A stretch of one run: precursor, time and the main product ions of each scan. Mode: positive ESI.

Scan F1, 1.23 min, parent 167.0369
[77.0419,7]
[79.0532,5]
[84.9612,100]
[85.9658,5]
[102.9698,13]
[103.0533,10]
[120.0851,19]
[124.9568,8]
[125.0721,4]
[125.0947,6]
[127.0689,4]
[134.0950,6]
[136.9300,6]
[142.9945,9]
[151.9628,3]
[156.9759,8]

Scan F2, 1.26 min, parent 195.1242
[77.0397,6]
[80.0607,8]
[84.9634,9]
[98.9746,7]
[107.0506,42]
[108.9725,4]
[113.9417,4]
[120.9532,7]
[130.0674,8]
[135.0454,100]
[136.0500,15]
[136.9478,8]
[141.9769,6]
[154.0866,12]
[160.9090,6]
[167.0006,4]
[174.9865,6]

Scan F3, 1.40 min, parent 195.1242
[82.9350,10]
[107.0489,54]
[108.0545,15]
[111.9835,5]
[118.9196,15]
[121.0652,12]
[123.9823,10]
[135.0447,100]
[136.0468,20]
[136.9526,9]
[152.9357,8]
[156.9734,10]
[178.9257,14]
[180.9592,10]
[186.9299,6]

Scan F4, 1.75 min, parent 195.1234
[80.9466,12]
[88.9828,9]
[98.0604,10]
[105.0746,9]
[107.0508,76]
[111.9873,9]
[124.0194,12]
[131.0093,13]
[135.0461,100]
[136.0477,10]
[139.0741,11]
[140.9166,8]
[149.1079,11]
[150.0166,12]
[151.9678,10]
[152.9664,5]
[154.0743,11]
[156.9644,7]
[158.9914,15]
[169.0745,8]
[169.1353,10]
[170.9330,10]
[174.9796,13]
[178.9167,11]
[179.1211,10]
[185.9362,10]
[190.9657,10]

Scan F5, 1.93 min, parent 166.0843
[76.9389,6]
[83.0492,3]
[84.9608,100]
[97.9737,6]
[98.0598,4]
[102.9739,8]
[103.0559,14]
[104.0572,3]
[118.0272,4]
[120.0806,20]
[124.9723,4]
[133.9787,5]
[136.0474,6]
[139.1263,4]
[146.9737,4]
[156.0082,5]

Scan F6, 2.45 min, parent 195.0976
[79.0559,8]
[98.0641,6]
[105.0721,6]
[107.0506,60]
[111.0595,5]
[113.9418,6]
[118.9213,5]
[124.9939,6]
[132.9049,6]
[135.0449,100]
[136.0497,19]
[136.9305,6]
[140.0527,5]
[141.9759,8]
[155.9309,12]
[171.8696,7]

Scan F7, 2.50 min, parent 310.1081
[84.0826,15]
[88.9347,9]
[110.0713,8]
[114.9177,9]
[115.0374,11]
[137.9726,10]
[140.0647,9]
[150.9050,9]
[156.9659,14]
[165.0189,10]
[169.0466,10]
[172.0033,8]
[182.0621,20]
[183.1126,9]
[196.1050,16]
[203.9826,10]
[204.9299,9]
[207.0025,8]
[210.0625,26]
[211.0598,14]
[211.0903,11]
[220.0738,11]
[223.0794,9]
[238.0886,100]
[239.0440,9]
[239.0909,26]
[239.1222,10]
[239.9351,8]
[242.9282,13]
[261.0732,8]
[261.9468,9]
[268.8958,9]
[271.9240,11]
[282.0780,51]
[291.1341,10]
[306.9440,9]

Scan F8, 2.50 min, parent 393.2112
[99.0427,7]
[129.1057,5]
[133.0192,9]
[136.9227,9]
[148.9371,7]
[200.9209,5]
[201.0086,11]
[211.0874,7]
[212.1826,14]
[222.9039,10]
[248.1908,5]
[254.8724,5]
[262.9603,9]
[313.0081,9]
[317.9333,8]
[329.0694,12]
[333.9084,6]
[346.8668,11]
[393.2072,100]

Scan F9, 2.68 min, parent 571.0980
[279.0936,3]
[293.0147,21]
[301.0741,100]
[302.0766,16]
[303.0720,6]

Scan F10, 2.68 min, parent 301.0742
[86.0972,9]
[92.0418,10]
[93.0596,11]
[106.0532,9]
[108.0430,24]
[116.0258,10]
[119.0887,10]
[131.9303,6]
[132.0579,7]
[145.0281,8]
[145.0614,22]
[146.0670,10]
[156.0143,16]
[162.0329,10]
[186.0371,9]
[193.1345,9]
[204.0498,16]
[208.0208,20]
[211.0424,9]
[219.0860,9]
[226.0307,11]
[228.0229,8]
[230.1002,9]
[231.9668,13]
[232.9656,7]
[235.9768,7]
[252.9964,7]
[271.9988,6]
[276.1126,7]
[286.0723,9]
[288.0886,7]
[301.0730,100]

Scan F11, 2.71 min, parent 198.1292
[91.0557,100]
[92.0549,13]
[93.0565,5]
[107.0629,5]
[108.0460,23]
[162.0321,4]
[171.9868,5]
[174.9752,5]
[180.0504,6]

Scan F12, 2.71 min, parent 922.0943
[120.0776,10]
[126.0690,9]
[129.0686,10]
[204.0464,7]
[222.1298,8]
[240.1734,8]
[246.1224,8]
[256.1903,11]
[301.0752,100]
[302.0797,13]
[303.0636,7]
[323.0825,8]
[341.0304,11]
[361.0262,13]
[365.9865,12]
[394.2105,9]
[397.2144,8]
[424.9914,8]
[475.4546,9]
[503.3426,14]
[520.2471,8]
[537.3060,8]
[609.0433,8]
[616.0104,12]
[621.9870,8]
[627.0657,9]
[679.0024,11]
[719.9724,10]
[733.8831,7]
[737.0041,8]
[737.0667,8]
[749.3847,9]
[760.1169,9]
[782.4214,9]
[800.4161,8]
[848.4774,7]

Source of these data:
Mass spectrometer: maXis
Run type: pooled QC
Method: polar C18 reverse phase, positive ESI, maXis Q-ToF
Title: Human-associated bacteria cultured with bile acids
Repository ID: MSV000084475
